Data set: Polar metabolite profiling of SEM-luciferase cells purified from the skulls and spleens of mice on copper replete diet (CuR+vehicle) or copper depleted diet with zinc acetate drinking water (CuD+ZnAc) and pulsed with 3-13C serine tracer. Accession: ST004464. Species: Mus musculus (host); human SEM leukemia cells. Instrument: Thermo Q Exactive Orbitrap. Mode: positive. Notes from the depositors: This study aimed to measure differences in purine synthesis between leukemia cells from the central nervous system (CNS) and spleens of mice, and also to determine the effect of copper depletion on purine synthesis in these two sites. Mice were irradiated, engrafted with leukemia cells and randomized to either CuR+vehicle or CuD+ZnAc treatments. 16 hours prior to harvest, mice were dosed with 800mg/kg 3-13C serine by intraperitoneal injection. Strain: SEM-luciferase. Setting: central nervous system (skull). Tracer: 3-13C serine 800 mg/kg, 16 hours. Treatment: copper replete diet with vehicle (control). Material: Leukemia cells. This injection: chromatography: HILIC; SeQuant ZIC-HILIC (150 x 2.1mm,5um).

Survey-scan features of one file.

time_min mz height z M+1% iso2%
8.10 495.079 7.1e5 - - -
8.10 523.070 6.4e5 - - -
8.10 973.117 5.9e5 - - -
8.10 340.067 4.4e5 - - -
8.10 268.096 3.2e5 - - -
8.10 122.081 2.9e5 - - -
8.10 95.060 2.0e5 - - -
8.12 126.059 1.1e6 - - -
8.12 169.043 8.2e5 - - -
8.12 147.125 7.0e5 - - -
8.12 715.094 7.0e5 - - -
8.12 538.987 6.7e5 - - -
8.12 129.020 5.5e5 - - -
8.12 620.090 4.9e5 - - -
8.12 73.901 3.7e5 - - -
8.12 306.252 3.3e5 - - -
8.12 190.049 3.2e5 - - -
8.14 110.027 8.8e5 - - -
8.14 254.030 4.4e5 - - -
8.14 656.054 3.5e5 - - -
8.14 147.061 3.0e5 - - -
8.14 149.999 2.9e5 - - -
8.16 351.041 8.2e5 - - -
8.16 251.017 7.3e5 - - -
8.16 627.545 5.2e5 - - -
8.16 524.016 4.9e5 - - -
8.16 163.977 2.7e5 - - -
8.18 635.558 1.5e6 - - -
8.18 708.070 1.3e6 2 113 -
8.18 957.611 1.2e6 - - -
8.18 393.058 1.2e6 - - -
8.18 824.063 1.1e6 1 32 -
8.18 819.107 9.8e5 - - -
8.18 147.085 9.6e5 - - -
8.18 252.029 9.1e5 - - -
8.18 893.107 8.6e5 - - -
8.18 822.082 7.4e5 - - -
8.18 147.064 7.0e5 - - -
8.18 699.544 6.2e5 - - -
8.18 110.007 6.2e5 - - -
8.18 106.111 5.3e5 - - -
8.18 542.034 4.8e5 - - -
8.18 751.565 4.3e5 - - -
8.18 745.107 3.9e5 - - -
8.18 428.011 2.8e5 - - -
8.18 522.051 2.4e5 - - -
8.20 634.559 1.5e6 - - -
8.20 895.099 1.2e6 2 84 -
8.20 759.575 1.1e6 - - -
8.20 637.037 9.4e5 - - -
8.20 172.079 8.8e5 - - -
8.20 697.568 8.6e5 1 67 -
8.20 814.570 6.3e5 - - -
8.20 130.010 5.5e5 - - -
8.20 635.060 5.5e5 - - -
8.20 648.028 4.9e5 - - -
8.20 560.044 4.4e5 - - -
8.20 177.123 3.9e5 - - -
8.20 83.453 3.7e5 - - -
8.20 73.900 3.2e5 - - -
8.20 384.130 2.8e5 - - -
8.22 273.010 1.3e6 - - -
8.22 563.539 9.4e5 1 42 -
8.22 232.077 8.7e5 - - -
8.22 525.009 8.7e5 - - -
8.22 626.547 8.5e5 - - -
8.22 584.058 7.8e5 - - -
8.22 118.079 7.5e5 - - -
8.22 80.964 7.3e5 - - -
8.22 927.100 6.8e5 - - -
8.22 572.052 6.6e5 - - -
8.22 813.571 6.2e5 - - -
8.22 768.590 5.5e5 - - -
8.22 646.974 4.0e5 - - -
8.22 83.454 3.6e5 - - -
8.22 268.077 3.5e5 - - -
8.22 461.999 2.8e5 - - -
8.22 189.030 2.7e5 - - -
8.24 643.072 9.7e5 - - -
8.24 130.056 7.9e5 - - -
8.24 677.064 7.7e5 - - -
8.24 168.051 7.3e5 - - -
8.24 574.030 2.5e5 - - -
8.25 95.012 1.1e6 - - -
8.25 427.043 1.1e6 - - -
8.25 229.114 6.9e5 - - -
8.25 185.058 5.7e5 - - -
8.25 125.075 3.7e5 - - -
8.25 111.007 3.1e5 - - -
8.27 130.044 1.4e6 - - -
8.27 220.078 1.3e6 - - -
8.27 178.042 1.0e6 - - -
8.27 147.123 8.5e5 - - -
8.27 173.091 7.0e5 - - -
8.27 130.089 5.5e5 - - -
8.27 106.113 5.3e5 - - -
8.27 149.082 5.0e5 - - -
8.27 459.077 4.8e5 - - -
8.27 324.078 3.3e5 - - -
8.27 200.164 2.7e5 - - -
